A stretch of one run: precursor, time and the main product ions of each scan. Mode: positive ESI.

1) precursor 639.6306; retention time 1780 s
• (119.0345 547)
• (127.0940 239)
• (133.0502 553)
• (135.0295 363)
• (149.0453 756)
• (150.0461 101)
• (151.0246 240)
• (167.0562 331)
• (169.0354 157)
• (175.1522 80)
• (189.1677 84)
• (203.1834 84)
• (217.1990 86)
• (231.2149 89)
• (245.2305 95)
• (259.2466 109)
• (311.3142 173)
• (329.3247 999)
• (330.3276 274)
• (331.3042 76)
• (405.3230 98)
• (639.6313 107)

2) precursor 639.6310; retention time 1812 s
• (119.0346 563)
• (127.0941 249)
• (129.1097 73)
• (133.0503 574)
• (135.0295 378)
• (149.0454 781)
• (150.0460 100)
• (151.0247 235)
• (167.0562 325)
• (169.0355 161)
• (175.1522 76)
• (189.1680 89)
• (203.1835 79)
• (217.1994 84)
• (231.2150 87)
• (245.2307 92)
• (259.2464 107)
• (311.3144 185)
• (329.3249 999)
• (330.3277 270)
• (405.3230 98)
• (639.6314 102)

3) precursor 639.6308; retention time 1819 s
• (119.0346 555)
• (127.0941 255)
• (133.0503 583)
• (135.0296 393)
• (149.0453 779)
• (150.0461 95)
• (151.0246 252)
• (161.1365 74)
• (167.0562 331)
• (169.0355 171)
• (175.1521 76)
• (189.1679 79)
• (203.1836 85)
• (217.1992 82)
• (231.2151 90)
• (245.2308 101)
• (259.2465 104)
• (311.3141 186)
• (329.3249 999)
• (330.3276 267)
• (405.3231 103)
• (639.6315 100)

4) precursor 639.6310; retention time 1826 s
• (119.0346 569)
• (127.0941 260)
• (133.0504 566)
• (135.0296 373)
• (149.0454 759)
• (150.0464 103)
• (151.0247 242)
• (167.0562 330)
• (169.0355 183)
• (175.1522 73)
• (189.1678 82)
• (203.1836 81)
• (217.1993 87)
• (231.2149 86)
• (245.2307 94)
• (259.2466 110)
• (311.3143 178)
• (313.2934 75)
• (329.3250 999)
• (330.3280 275)
• (405.3232 105)
• (639.6316 112)

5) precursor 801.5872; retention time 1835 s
• (158.9648 11)
• (210.1110 15)
• (211.0952 25)
• (226.9527 19)
• (227.1285 12)
• (288.9231 12)
• (319.2260 14)
• (505.3521 69)
• (506.3561 22)
• (527.3345 24)
• (528.3374 10)
• (545.3474 59)
• (546.3501 20)
• (573.4909 9)
• (595.4733 9)
• (613.4830 59)
• (614.4859 25)
• (783.5776 229)
• (784.5804 116)
• (785.5838 34)
• (799.5737 60)
• (801.5882 999)

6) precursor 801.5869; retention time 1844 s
• (158.9645 24)
• (210.1111 21)
• (211.0950 30)
• (226.9522 46)
• (288.9232 27)
• (317.2097 79)
• (449.3990 21)
• (505.3522 99)
• (506.3553 34)
• (521.3458 21)
• (543.3314 76)
• (544.3341 32)
• (545.3462 49)
• (611.4673 61)
• (612.4706 29)
• (613.4814 49)
• (614.4863 20)
• (783.5770 161)
• (784.5795 76)
• (785.5837 24)
• (799.5724 999)
• (801.5856 718)

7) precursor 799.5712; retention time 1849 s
• (158.9647 10)
• (211.0953 8)
• (226.9525 19)
• (227.1285 10)
• (288.9230 13)
• (317.2101 69)
• (318.2135 13)
• (505.3518 64)
• (506.3556 23)
• (521.3475 8)
• (543.3311 72)
• (544.3344 24)
• (545.3452 15)
• (611.4667 55)
• (612.4707 23)
• (613.4813 17)
• (615.4973 8)
• (783.5773 15)
• (784.5803 8)
• (797.5608 8)
• (797.5889 11)
• (799.5723 999)

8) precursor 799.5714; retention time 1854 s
• (158.9650 5)
• (211.0947 8)
• (226.9527 12)
• (227.1288 12)
• (277.2177 9)
• (288.9232 9)
• (317.2101 75)
• (318.2135 15)
• (505.3520 59)
• (506.3553 17)
• (521.3480 6)
• (523.3618 9)
• (543.3312 68)
• (544.3345 22)
• (545.3425 8)
• (547.3629 10)
• (611.4672 55)
• (612.4704 23)
• (613.4792 12)
• (615.4983 11)
• (797.5933 7)
• (799.5724 999)

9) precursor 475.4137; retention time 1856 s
• (120.0444 39)
• (121.0286 128)
• (121.1015 41)
• (149.0239 39)
• (158.9646 129)
• (162.0920 44)
• (184.0739 87)
• (190.0869 266)
• (191.0899 40)
• (197.1902 39)
• (200.9518 42)
• (204.9568 42)
• (208.0976 999)
• (209.1010 154)
• (218.1911 110)
• (220.9349 63)
• (226.9521 37)
• (288.9224 32)
• (325.2425 74)
• (473.3470 286)
• (473.3983 46)
• (475.4143 772)

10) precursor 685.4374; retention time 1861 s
• (127.0941 41)
• (129.1100 9)
• (143.1256 8)
• (157.1415 8)
• (171.1573 8)
• (189.1680 8)
• (203.1834 7)
• (217.1993 8)
• (231.2150 9)
• (245.2308 9)
• (259.2465 11)
• (288.9235 10)
• (309.2986 13)
• (311.3145 188)
• (312.3173 47)
• (313.3167 9)
• (329.3250 557)
• (330.3279 149)
• (331.3271 28)
• (343.3406 106)
• (344.3435 31)
• (685.4384 999)

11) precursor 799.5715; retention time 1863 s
• (211.0951 37)
• (226.9523 20)
• (227.1289 23)
• (277.2175 37)
• (317.2100 69)
• (318.2137 13)
• (505.3517 62)
• (506.3551 18)
• (521.3489 16)
• (523.3625 269)
• (524.3659 82)
• (525.3696 15)
• (543.3315 44)
• (544.3353 15)
• (547.3626 20)
• (611.4672 44)
• (612.4703 18)
• (613.4825 140)
• (614.4860 58)
• (615.4965 37)
• (785.5938 14)
• (799.5726 999)

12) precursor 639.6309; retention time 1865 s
• (119.0347 511)
• (127.0942 239)
• (133.0503 490)
• (135.0295 358)
• (149.0454 736)
• (150.0461 100)
• (151.0246 247)
• (167.0562 363)
• (169.0355 177)
• (175.1521 80)
• (189.1676 80)
• (203.1835 86)
• (217.1991 78)
• (231.2149 95)
• (245.2306 87)
• (259.2461 108)
• (311.3144 157)
• (329.3249 999)
• (330.3279 266)
• (331.3044 76)
• (405.3232 94)
• (639.6313 105)

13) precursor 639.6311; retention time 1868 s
• (119.0346 559)
• (127.0943 239)
• (133.0503 542)
• (135.0296 363)
• (149.0454 775)
• (150.0461 97)
• (151.0247 245)
• (167.0562 387)
• (169.0355 199)
• (175.1521 84)
• (189.1678 81)
• (203.1838 86)
• (217.1996 88)
• (231.2150 92)
• (245.2310 85)
• (259.2462 114)
• (311.3143 150)
• (313.2936 77)
• (329.3250 999)
• (330.3276 282)
• (405.3231 109)
• (639.6315 96)

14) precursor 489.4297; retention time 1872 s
• (135.1170 22)
• (158.9651 152)
• (168.0669 22)
• (184.0742 48)
• (204.1759 105)
• (205.1594 71)
• (216.9230 20)
• (220.9355 999)
• (223.1066 31)
• (226.9529 66)
• (228.1032 46)
• (240.1024 40)
• (282.9055 37)
• (288.9230 434)
• (300.9170 78)
• (306.9151 35)
• (350.8939 84)
• (351.1833 23)
• (434.3656 47)
• (487.3623 245)
• (487.4137 409)
• (489.4298 240)

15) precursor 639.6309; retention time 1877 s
• (119.0345 510)
• (127.0940 250)
• (133.0503 494)
• (135.0295 345)
• (149.0454 732)
• (150.0462 100)
• (151.0245 266)
• (167.0562 385)
• (169.0354 200)
• (175.1518 82)
• (189.1677 87)
• (203.1835 90)
• (217.1990 81)
• (231.2148 94)
• (245.2304 97)
• (259.2466 115)
• (311.3140 143)
• (329.3249 999)
• (330.3277 267)
• (331.3040 83)
• (405.3232 104)
• (639.6307 112)

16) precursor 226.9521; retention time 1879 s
• (132.9634 108)
• (148.9575 146)
• (149.0119 257)
• (150.9733 170)
• (158.9651 101)
• (167.0228 236)
• (168.9838 100)
• (174.9916 135)
• (183.0069 275)
• (184.9974 145)
• (185.0330 347)
• (193.0022 194)
• (194.0043 108)
• (194.9985 116)
• (196.9972 255)
• (197.0340 108)
• (198.9948 132)
• (202.9971 113)
• (211.0125 999)
• (212.0136 415)
• (213.0103 313)
• (215.0445 108)

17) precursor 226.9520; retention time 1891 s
• (118.9646 117)
• (149.0115 301)
• (150.0121 156)
• (167.0227 372)
• (168.9831 138)
• (169.0208 159)
• (181.0021 142)
• (183.0060 356)
• (185.0330 381)
• (186.0352 120)
• (187.0313 110)
• (193.0026 294)
• (194.0033 112)
• (195.0000 108)
• (196.9969 243)
• (198.9952 123)
• (202.9949 110)
• (211.0129 999)
• (212.0137 401)
• (213.0106 382)
• (215.0436 110)
• (217.0065 123)

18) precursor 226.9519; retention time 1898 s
• (131.0021 111)
• (148.9577 117)
• (149.0120 278)
• (150.9724 110)
• (158.9647 185)
• (167.0226 369)
• (168.0223 117)
• (168.9843 129)
• (169.0215 108)
• (181.0026 116)
• (183.0073 371)
• (184.9801 110)
• (185.0334 528)
• (186.0329 125)
• (193.0023 235)
• (194.0026 114)
• (196.9971 210)
• (202.9961 110)
• (211.0127 999)
• (212.0136 380)
• (213.0104 376)
• (215.0456 113)

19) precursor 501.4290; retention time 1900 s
• (158.9649 999)
• (159.9682 35)
• (166.1234 49)
• (173.0970 33)
• (183.0065 57)
• (184.0736 48)
• (218.1912 119)
• (220.9357 113)
• (226.9521 629)
• (227.1290 60)
• (227.9561 38)
• (245.1393 25)
• (270.9543 28)
• (288.9226 76)
• (296.9874 33)
• (300.9171 27)
• (320.9316 29)
• (324.9572 28)
• (361.3466 82)
• (444.4191 33)
• (499.4110 92)
• (501.4289 802)

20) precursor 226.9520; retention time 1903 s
• (149.0123 321)
• (150.9732 129)
• (151.0091 133)
• (158.9653 164)
• (159.0074 184)
• (167.0228 495)
• (169.0203 126)
• (174.9915 143)
• (181.0021 138)
• (183.0063 259)
• (185.0332 461)
• (186.0348 120)
• (187.0329 130)
• (193.0017 303)
• (194.0027 131)
• (196.9973 257)
• (197.0335 135)
• (198.9949 147)
• (211.0126 999)
• (212.0139 466)
• (213.0107 371)
• (215.0431 126)

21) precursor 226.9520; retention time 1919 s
• (149.0119 242)
• (150.0121 89)
• (151.0092 96)
• (158.9652 114)
• (159.0085 91)
• (167.0230 337)
• (168.0232 112)
• (169.0212 152)
• (181.0016 94)
• (183.0062 212)
• (185.0331 354)
• (186.0343 111)
• (187.0307 113)
• (193.0020 210)
• (195.0010 113)
• (196.9970 178)
• (198.9943 110)
• (202.9970 135)
• (211.0127 999)
• (212.0136 340)
• (213.0109 271)
• (215.0446 120)

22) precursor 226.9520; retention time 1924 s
• (131.0010 86)
• (149.0116 204)
• (158.9644 116)
• (159.0084 102)
• (167.0230 338)
• (168.0238 106)
• (169.0203 81)
• (174.9910 105)
• (181.0025 94)
• (183.0063 162)
• (185.0335 253)
• (186.0343 93)
• (187.0310 105)
• (193.0013 188)
• (194.9981 90)
• (196.9968 145)
• (198.9956 95)
• (202.9977 91)
• (211.0126 999)
• (212.0140 301)
• (213.0105 361)
• (215.0435 116)

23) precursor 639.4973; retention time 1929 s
• (158.9648 9)
• (226.9523 15)
• (283.2650 10)
• (288.9229 8)
• (311.2967 9)
• (323.1962 5)
• (385.1675 9)
• (503.4461 5)
• (595.4020 15)
• (596.4066 6)
• (636.5349 5)
• (637.4826 5)
• (637.5364 7)
• (639.4978 999)

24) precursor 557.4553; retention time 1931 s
• (158.9648 16)
• (220.9353 116)
• (226.9524 16)
• (279.2318 39)
• (288.9231 112)
• (301.2148 999)
• (302.2184 213)
• (303.2214 27)
• (319.2138 21)
• (337.2235 10)
• (350.8937 24)
• (557.4552 24)

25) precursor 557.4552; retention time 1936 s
• (137.1332 11)
• (158.9645 30)
• (220.9354 185)
• (226.9523 24)
• (279.2320 39)
• (288.9229 195)
• (294.2072 10)
• (300.9169 14)
• (301.2149 999)
• (302.2183 208)
• (303.2215 28)
• (319.2127 19)
• (337.2229 10)
• (350.8937 40)
• (557.4556 41)

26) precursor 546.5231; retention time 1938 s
• (158.9646 13)
• (220.9354 11)
• (226.9525 9)
• (262.1812 5)
• (272.9460 6)
• (288.9225 7)
• (300.9168 7)
• (315.2313 7)
• (532.5471 209)
• (533.5503 19)
• (543.4763 7)
• (546.5237 999)

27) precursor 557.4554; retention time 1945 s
• (137.1328 16)
• (158.9649 54)
• (173.1331 13)
• (220.9355 361)
• (221.9392 14)
• (226.9521 53)
• (276.1971 28)
• (279.2325 47)
• (282.9064 17)
• (288.9231 388)
• (294.2070 28)
• (299.1968 37)
• (300.9170 26)
• (301.2149 999)
• (302.2183 193)
• (303.2212 29)
• (319.2133 26)
• (350.8939 77)
• (418.8810 16)
• (488.4116 13)
• (555.4379 14)
• (557.4560 50)

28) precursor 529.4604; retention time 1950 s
• (120.9875 8)
• (158.9645 43)
• (220.9354 39)
• (226.9524 53)
• (277.2141 8)
• (288.9227 63)
• (324.8941 17)
• (350.8934 11)
• (487.3853 11)
• (527.4440 17)
• (529.4607 999)

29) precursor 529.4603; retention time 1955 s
• (120.9873 17)
• (158.9646 102)
• (184.0735 12)
• (220.9353 86)
• (226.9522 113)
• (233.1031 9)
• (248.1653 15)
• (256.9627 7)
• (277.2145 8)
• (282.9054 6)
• (288.9231 137)
• (289.9258 8)
• (300.9142 6)
• (324.8944 32)
• (350.8937 18)
• (356.9124 6)
• (418.8790 6)
• (463.3518 8)
• (487.3834 10)
• (505.3958 6)
• (527.4457 24)
• (529.4611 999)

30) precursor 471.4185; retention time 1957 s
• (120.9874 71)
• (121.0295 74)
• (135.0032 246)
• (158.9648 286)
• (183.0077 173)
• (184.0741 247)
• (190.0858 113)
• (200.9531 510)
• (208.0974 448)
• (214.9183 73)
• (220.9355 999)
• (222.9481 67)
• (226.9525 150)
• (242.2124 98)
• (284.9395 102)
• (286.9387 77)
• (288.9232 272)
• (301.1414 67)
• (308.9474 88)
• (312.9633 99)
• (342.9704 76)
• (442.4043 194)

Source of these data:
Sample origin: Nocardia
Acquired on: maXis
Preparation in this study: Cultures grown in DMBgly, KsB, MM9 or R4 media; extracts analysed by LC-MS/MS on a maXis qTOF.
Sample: strain: IFM0406
Project: Dataset Creation from GNPS Molcular Networking - Pseudomonas, streptomycetes, and Nocardia spp.
